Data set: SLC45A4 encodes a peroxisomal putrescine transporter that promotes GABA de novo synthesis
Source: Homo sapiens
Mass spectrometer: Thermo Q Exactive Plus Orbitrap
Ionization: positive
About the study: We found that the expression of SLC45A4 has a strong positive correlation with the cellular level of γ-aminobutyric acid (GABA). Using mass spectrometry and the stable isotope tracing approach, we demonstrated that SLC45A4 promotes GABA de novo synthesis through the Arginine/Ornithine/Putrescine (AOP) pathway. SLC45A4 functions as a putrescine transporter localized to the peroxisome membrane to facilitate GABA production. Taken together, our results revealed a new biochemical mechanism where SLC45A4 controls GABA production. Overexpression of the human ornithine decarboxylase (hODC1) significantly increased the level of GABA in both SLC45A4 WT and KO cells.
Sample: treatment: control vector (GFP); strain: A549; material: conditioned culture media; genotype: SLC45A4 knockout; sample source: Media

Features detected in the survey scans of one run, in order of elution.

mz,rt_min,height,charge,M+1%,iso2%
87.092,0.04,1.2e5,-,-,-
201.976,0.07,4.7e4,-,-,-
152.203,0.17,3.8e4,-,-,-
578.906,0.49,2.1e5,-,-,-
614.938,0.49,7.7e4,-,-,-
597.912,0.49,7.1e4,-,-,-
552.910,0.50,1.5e5,-,-,-
569.937,0.50,1.1e5,-,-,-
578.906,0.60,2.1e5,-,-,-
552.910,0.60,1.7e5,-,-,-
569.937,0.60,1.3e5,-,-,-
537.879,0.78,2.1e5,-,-,-
578.906,0.78,1.5e5,-,-,-
552.910,0.78,1.4e5,-,-,-
474.291,0.78,4.0e4,-,-,-
537.878,0.83,9.4e4,-,-,-
571.932,1.04,1.7e5,-,-,-
571.932,1.09,1.7e5,-,-,-
571.932,1.13,1.8e5,-,-,-
801.552,1.13,4.0e4,-,-,-
390.337,1.14,3.7e4,-,-,-
191.143,1.15,5.1e4,-,-,-
428.300,1.16,1.1e5,-,-,-
173.133,1.16,5.9e4,-,-,-
516.353,1.16,5.9e4,-,-,-
491.292,1.16,5.0e4,-,-,-
650.396,1.16,4.9e4,-,-,-
490.345,1.16,4.6e4,-,-,-
543.343,1.16,4.2e4,-,-,-
472.327,1.17,9.4e4,-,-,-
508.319,1.17,7.1e4,-,-,-
445.375,1.17,5.3e4,-,-,-
163.148,1.17,4.2e4,-,-,-
227.212,1.17,3.8e4,-,-,-
209.154,1.17,1.4e5,-,-,-
604.406,1.17,4.6e4,-,-,-
140.045,1.17,3.7e4,-,-,-
250.119,1.18,9.4e4,-,-,-
422.347,1.18,7.0e4,-,-,-
383.279,1.19,1.3e5,-,-,-
768.538,1.19,1.2e5,-,-,-
394.353,1.19,7.9e4,-,-,-
341.316,1.19,7.2e4,-,-,-
392.288,1.19,6.2e4,-,-,-
95.086,1.19,5.2e4,-,-,-
408.308,1.19,1.8e5,1,28,-
350.290,1.19,1.5e5,-,-,-
397.306,1.19,1.2e5,-,-,-
545.350,1.19,8.5e4,-,-,-
502.317,1.19,8.4e4,-,-,-
198.185,1.19,8.3e4,-,-,-
487.297,1.19,8.1e4,-,-,-
350.326,1.19,6.8e4,-,-,-
788.537,1.19,6.0e4,2,120,-
302.196,1.19,6.0e4,-,-,-
810.551,1.19,5.9e4,2,82,-
560.380,1.19,5.8e4,-,-,-
458.348,1.19,5.8e4,-,-,-
466.374,1.19,5.0e4,-,-,-
407.302,1.20,1.9e5,-,-,-
438.343,1.20,1.3e5,-,-,-
416.215,1.20,1.1e5,-,-,-
449.349,1.20,1.1e5,-,-,-
802.553,1.20,7.4e4,-,-,-
427.305,1.20,6.6e4,-,-,-
535.394,1.20,6.3e4,-,-,-
384.347,1.20,5.5e4,-,-,-
378.321,1.20,5.1e4,-,-,-
685.435,1.20,5.1e4,-,-,-
510.401,1.20,4.8e4,-,-,-
424.364,1.20,4.7e4,-,-,-
245.194,1.20,4.4e4,-,-,-
361.234,1.20,1.7e5,-,-,-
492.324,1.20,1.4e5,-,-,-
570.422,1.20,9.0e4,-,-,-
832.562,1.20,6.4e4,2,78,-
766.524,1.20,5.6e4,2,116,-
414.215,1.20,5.3e4,-,-,-
745.011,1.20,4.4e4,-,-,-
414.321,1.20,4.4e4,-,-,-
370.259,1.20,4.2e4,-,-,-
614.448,1.21,8.2e4,-,-,-
590.426,1.21,5.2e4,-,-,-
876.589,1.21,4.5e4,-,-,-
202.144,1.21,3.9e4,-,-,-
449.287,1.21,1.9e5,1,27,-
394.316,1.21,1.7e5,-,-,-
493.313,1.21,1.6e5,-,-,-
482.369,1.21,9.7e4,-,-,-
460.270,1.21,8.7e4,-,-,-
537.340,1.21,7.6e4,-,-,-
502.374,1.21,7.5e4,-,-,-
453.168,1.21,7.2e4,-,-,-
121.065,1.21,7.1e4,-,-,-
441.333,1.21,7.0e4,-,-,-
546.400,1.21,6.5e4,-,-,-
769.541,1.21,6.2e4,-,-,-
468.390,1.21,5.2e4,-,-,-
634.453,1.21,5.2e4,-,-,-
227.201,1.21,5.1e4,-,-,-
317.209,1.21,4.9e4,-,-,-
650.396,1.21,4.7e4,-,-,-
553.314,1.21,4.4e4,-,-,-
597.341,1.21,4.2e4,-,-,-
225.029,1.21,4.0e4,-,-,-
224.149,1.21,3.8e4,-,-,-
526.395,1.22,8.8e4,-,-,-
842.575,1.22,6.5e4,-,-,-
581.367,1.22,6.1e4,-,-,-
625.392,1.22,5.0e4,-,-,-
496.347,1.22,4.5e4,-,-,-
91.055,1.22,4.3e4,-,-,-
399.178,1.22,4.1e4,-,-,-
120.056,1.22,3.9e4,-,-,-
100.051,1.22,3.7e4,-,-,-
429.302,1.22,1.5e5,2,38,-
658.474,1.22,1.1e5,-,-,-
928.621,1.22,1.0e5,-,-,-
702.500,1.22,9.9e4,-,-,-
468.317,1.22,8.1e4,-,-,-
316.321,1.22,8.0e4,-,-,-
790.552,1.22,6.8e4,-,-,-
742.495,1.22,6.1e4,-,-,-
698.468,1.22,5.8e4,-,-,-
746.527,1.23,7.8e4,-,-,-
482.405,1.23,7.3e4,-,-,-
526.432,1.23,5.0e4,-,-,-
270.279,1.23,3.9e4,-,-,-
884.594,1.23,1.8e5,1,51,-
495.340,1.23,1.2e5,2,53,-
289.293,1.23,7.7e4,-,-,-
227.128,1.23,6.0e4,-,-,-
194.147,1.23,4.1e4,-,-,-
534.358,1.23,3.7e4,-,-,-
578.906,1.24,1.9e5,-,-,-
552.911,1.24,1.7e5,-,-,-
569.937,1.24,9.7e4,-,-,-
597.912,1.24,7.2e4,-,-,-
512.344,1.24,6.7e4,-,-,-
786.521,1.24,6.6e4,-,-,-
490.330,1.24,6.1e4,-,-,-
614.939,1.24,5.5e4,-,-,-
282.191,1.24,5.3e4,-,-,-
929.624,1.24,5.2e4,-,-,-
250.178,1.25,4.4e4,-,-,-
214.180,1.25,4.3e4,-,-,-
517.354,1.26,7.5e4,-,-,-
164.079,1.26,5.4e4,-,-,-
243.082,1.27,4.0e4,-,-,-
167.107,1.27,3.9e4,-,-,-
140.046,1.27,4.0e4,-,-,-
647.459,1.29,6.3e4,-,-,-
623.416,1.29,5.1e4,-,-,-
160.062,1.29,4.5e4,-,-,-
187.058,1.29,3.8e4,-,-,-
116.046,1.29,3.8e4,-,-,-
760.585,1.30,6.0e4,-,-,-
689.456,1.30,8.2e4,-,-,-
711.469,1.30,6.4e4,2,82,-
565.376,1.30,4.5e4,-,-,-
274.274,1.31,1.9e5,-,-,-
631.414,1.31,1.3e5,2,60,-
667.442,1.31,6.6e4,-,-,-
645.430,1.31,5.0e4,2,99,-
697.453,1.31,1.8e5,1,37,-
675.440,1.31,1.8e5,2,72,-
653.427,1.31,1.5e5,2,75,-
741.981,1.31,1.3e5,-,-,-
609.401,1.31,9.8e4,2,65,-
587.388,1.31,8.0e4,-,-,-
244.264,1.31,7.9e4,-,-,-
733.483,1.31,7.5e4,2,61,-
214.253,1.31,5.8e4,-,-,-
777.508,1.31,5.7e4,-,-,-
755.996,1.31,5.2e4,-,-,-
304.285,1.32,5.8e4,-,-,-
719.466,1.33,1.7e5,2,78,-
741.479,1.33,1.6e5,1,35,-
697.955,1.33,1.5e5,-,-,-
807.518,1.33,7.1e4,2,97,-
755.495,1.33,5.9e4,-,-,-
763.492,1.34,1.3e5,2,81,-
785.505,1.34,1.1e5,2,78,-
273.167,1.34,9.4e4,-,-,-
369.224,1.34,5.1e4,-,-,-
703.575,1.34,5.1e4,-,-,-
230.248,1.34,4.8e4,-,-,-
829.532,1.34,4.8e4,2,77,-
200.201,1.34,4.4e4,-,-,-
200.237,1.35,4.0e4,-,-,-
496.340,1.36,1.3e5,-,-,-
522.356,1.36,4.7e4,-,-,-
437.291,1.36,4.1e4,-,-,-
694.422,1.36,2.0e5,1,38,-
672.911,1.36,1.5e5,-,-,-
524.372,1.36,9.9e4,-,-,-
760.461,1.36,7.0e4,-,-,-
548.364,1.36,5.6e4,-,-,-
542.337,1.36,4.8e4,-,-,-
636.417,1.36,4.3e4,-,-,-
459.304,1.36,4.1e4,-,-,-
629.386,1.37,6.5e4,-,-,-
205.147,1.37,5.2e4,-,-,-
138.066,1.37,3.8e4,-,-,-
716.435,1.38,1.2e5,2,94,-
694.924,1.38,1.1e5,-,-,-
738.448,1.38,7.7e4,2,90,-
289.126,1.38,5.6e4,-,-,-
512.986,1.38,4.1e4,-,-,-
592.390,1.38,3.9e4,-,-,-
443.273,1.39,5.5e4,-,-,-
460.312,1.39,4.5e4,-,-,-
154.005,1.40,7.7e4,-,-,-
209.969,1.40,4.7e4,-,-,-
465.286,1.40,4.1e4,-,-,-
159.970,1.41,6.2e4,-,-,-
182.026,1.41,5.8e4,-,-,-
421.260,1.41,4.6e4,-,-,-
97.992,1.41,4.5e4,-,-,-
227.187,1.41,3.9e4,-,-,-
416.249,1.41,8.7e4,-,-,-
252.171,1.41,5.0e4,-,-,-
504.302,1.41,3.9e4,-,-,-
262.982,1.42,1.9e5,-,-,-
432.281,1.42,1.9e5,1,20,-
496.304,1.42,1.6e5,2,50,-
185.021,1.42,1.6e5,-,-,-
476.307,1.42,1.5e5,-,-,-
245.100,1.42,1.4e5,-,-,-
474.291,1.42,1.4e5,2,40,-
180.102,1.42,1.3e5,-,-,-
139.018,1.42,8.4e4,-,-,-
260.044,1.42,8.2e4,-,-,-
452.278,1.42,7.7e4,-,-,-
451.288,1.42,7.5e4,-,-,-
608.386,1.42,7.4e4,-,-,-
402.234,1.42,7.3e4,-,-,-
460.276,1.42,6.1e4,-,-,-
517.328,1.42,5.9e4,-,-,-
339.018,1.42,5.8e4,-,-,-
585.360,1.42,5.8e4,-,-,-
235.018,1.42,4.6e4,-,-,-
163.100,1.42,4.6e4,-,-,-
323.197,1.42,4.5e4,-,-,-
338.968,1.42,4.0e4,-,-,-
253.175,1.42,3.7e4,-,-,-
183.062,1.42,1.7e5,-,-,-
124.024,1.42,1.4e5,-,-,-
261.131,1.42,1.3e5,-,-,-
372.223,1.42,1.2e5,-,-,-
157.170,1.42,1.1e5,-,-,-
98.976,1.42,8.2e4,-,-,-
239.978,1.42,7.7e4,-,-,-
495.315,1.42,6.6e4,-,-,-
692.407,1.42,5.6e4,-,-,-
604.354,1.42,5.6e4,-,-,-
216.028,1.42,5.6e4,-,-,-
328.212,1.42,5.6e4,-,-,-
652.412,1.42,5.3e4,-,-,-
150.179,1.42,4.9e4,-,-,-
174.082,1.42,3.9e4,-,-,-
247.004,1.43,9.2e4,-,-,-
473.301,1.43,7.7e4,-,-,-
297.991,1.43,7.6e4,-,-,-
256.024,1.43,7.2e4,-,-,-
253.128,1.43,6.6e4,-,-,-
309.217,1.43,5.8e4,-,-,-
186.043,1.43,4.9e4,-,-,-
121.040,1.43,4.8e4,-,-,-
569.333,1.43,4.6e4,-,-,-
591.346,1.43,4.4e4,-,-,-
176.997,1.44,1.8e5,-,-,-
129.139,1.44,1.2e5,-,-,-
210.019,1.44,9.2e4,-,-,-
112.112,1.44,8.9e4,-,-,-
229.013,1.44,6.5e4,-,-,-
116.107,1.44,5.4e4,-,-,-
358.207,1.44,1.2e5,-,-,-
250.995,1.44,1.0e5,-,-,-
429.275,1.44,7.5e4,-,-,-
223.058,1.44,7.3e4,-,-,-
186.996,1.44,6.6e4,-,-,-
151.197,1.44,6.1e4,-,-,-
305.157,1.44,5.8e4,-,-,-
111.067,1.44,5.8e4,-,-,-
138.055,1.44,5.4e4,-,-,-
158.013,1.45,1.7e5,-,-,-
314.181,1.45,1.5e5,-,-,-
265.177,1.45,1.5e5,-,-,-
206.028,1.45,1.5e5,-,-,-
270.155,1.45,1.4e5,-,-,-
105.043,1.45,1.0e5,-,-,-
430.265,1.45,8.1e4,-,-,-
100.087,1.45,7.7e4,-,-,-
224.128,1.45,7.4e4,-,-,-
160.181,1.45,6.4e4,-,-,-
188.176,1.45,6.2e4,-,-,-
152.071,1.45,5.7e4,-,-,-
270.040,1.45,5.6e4,-,-,-
100.051,1.45,5.5e4,-,-,-
291.972,1.45,5.3e4,-,-,-
560.328,1.45,5.3e4,-,-,-
202.180,1.45,5.1e4,-,-,-
155.118,1.45,4.6e4,-,-,-
323.040,1.45,4.6e4,-,-,-
318.264,1.45,4.5e4,-,-,-
275.110,1.45,1.3e5,-,-,-
520.333,1.45,1.1e5,-,-,-
248.170,1.45,1.0e5,-,-,-
202.056,1.45,7.4e4,-,-,-
141.005,1.45,6.7e4,-,-,-
226.165,1.45,5.2e4,-,-,-
407.262,1.45,5.0e4,-,-,-
267.144,1.45,4.4e4,-,-,-
183.161,1.45,4.2e4,-,-,-
185.046,1.45,4.0e4,-,-,-
224.980,1.46,4.1e4,-,-,-
128.954,1.46,1.4e5,-,-,-
564.359,1.46,9.4e4,-,-,-
194.041,1.46,7.5e4,-,-,-
301.205,1.46,6.8e4,-,-,-
648.380,1.46,5.8e4,-,-,-
446.260,1.46,5.4e4,-,-,-
226.073,1.46,5.0e4,-,-,-
392.288,1.46,4.4e4,-,-,-
153.103,1.46,4.3e4,-,-,-
187.058,1.46,4.1e4,-,-,-
218.034,1.47,1.5e5,-,-,-
231.084,1.47,1.5e5,-,-,-
156.088,1.47,8.6e4,-,-,-
319.136,1.47,6.5e4,-,-,-
158.996,1.47,6.3e4,-,-,-
345.231,1.47,5.9e4,-,-,-
322.213,1.47,5.9e4,-,-,-
134.118,1.47,4.8e4,-,-,-
525.307,1.47,4.8e4,-,-,-
615.941,1.47,3.7e4,-,-,-
280.954,1.48,7.9e4,-,-,-
226.144,1.48,5.1e4,-,-,-
183.025,1.48,5.1e4,-,-,-
76.076,1.48,4.1e4,-,-,-
188.128,1.48,3.9e4,-,-,-
234.170,1.48,6.6e4,-,-,-
214.998,1.48,5.9e4,-,-,-
115.062,1.48,4.2e4,-,-,-
174.082,1.48,3.9e4,-,-,-
215.223,1.49,6.2e4,-,-,-
127.123,1.49,6.7e4,-,-,-
160.076,1.49,5.6e4,-,-,-
141.102,1.49,4.3e4,-,-,-
161.165,1.49,4.1e4,-,-,-
146.118,1.49,3.8e4,-,-,-
227.991,1.50,6.4e4,-,-,-
183.051,1.50,4.3e4,-,-,-
341.252,1.51,4.1e4,-,-,-
240.152,1.52,4.6e4,-,-,-
195.114,1.52,4.6e4,-,-,-
94.066,1.52,4.3e4,-,-,-
158.097,1.53,4.2e4,-,-,-
200.237,1.55,3.7e4,-,-,-
117.030,1.56,5.0e4,-,-,-
723.513,1.56,4.8e4,-,-,-
540.890,1.56,4.6e4,-,-,-
617.887,1.56,3.8e4,-,-,-
256.014,1.56,9.1e4,-,-,-
586.964,1.56,5.6e4,-,-,-
589.961,1.56,5.5e4,-,-,-
612.940,1.56,5.0e4,-,-,-
574.938,1.56,4.4e4,-,-,-
591.346,1.56,4.2e4,-,-,-
392.288,1.56,4.0e4,-,-,-
174.082,1.56,3.7e4,-,-,-
75.045,1.57,9.3e4,-,-,-
89.116,1.57,6.3e4,-,-,-
354.264,1.57,3.7e4,-,-,-
516.302,1.58,5.0e4,-,-,-
547.320,1.58,5.3e4,-,-,-
598.914,1.58,5.1e4,-,-,-
162.907,1.59,9.4e4,-,-,-
103.132,1.59,4.7e4,-,-,-
108.081,1.60,4.1e4,-,-,-
647.459,1.60,7.1e4,-,-,-
205.994,1.60,4.0e4,-,-,-
96.056,1.61,4.5e4,-,-,-
222.170,1.63,3.8e4,-,-,-
619.882,1.64,1.8e5,-,-,-
570.940,1.64,1.6e5,-,-,-
553.913,1.64,1.6e5,-,-,-
557.916,1.64,7.6e4,-,-,-
567.942,1.64,6.6e4,-,-,-
612.940,1.64,6.4e4,-,-,-
598.915,1.64,6.3e4,-,-,-
550.915,1.64,6.2e4,-,-,-
478.860,1.64,6.0e4,-,-,-
573.911,1.64,5.5e4,-,-,-
586.963,1.64,5.4e4,-,-,-
224.149,1.64,4.3e4,-,-,-
121.065,1.68,4.2e4,-,-,-
576.910,1.68,1.7e5,-,-,-
595.934,1.68,1.7e5,-,-,-
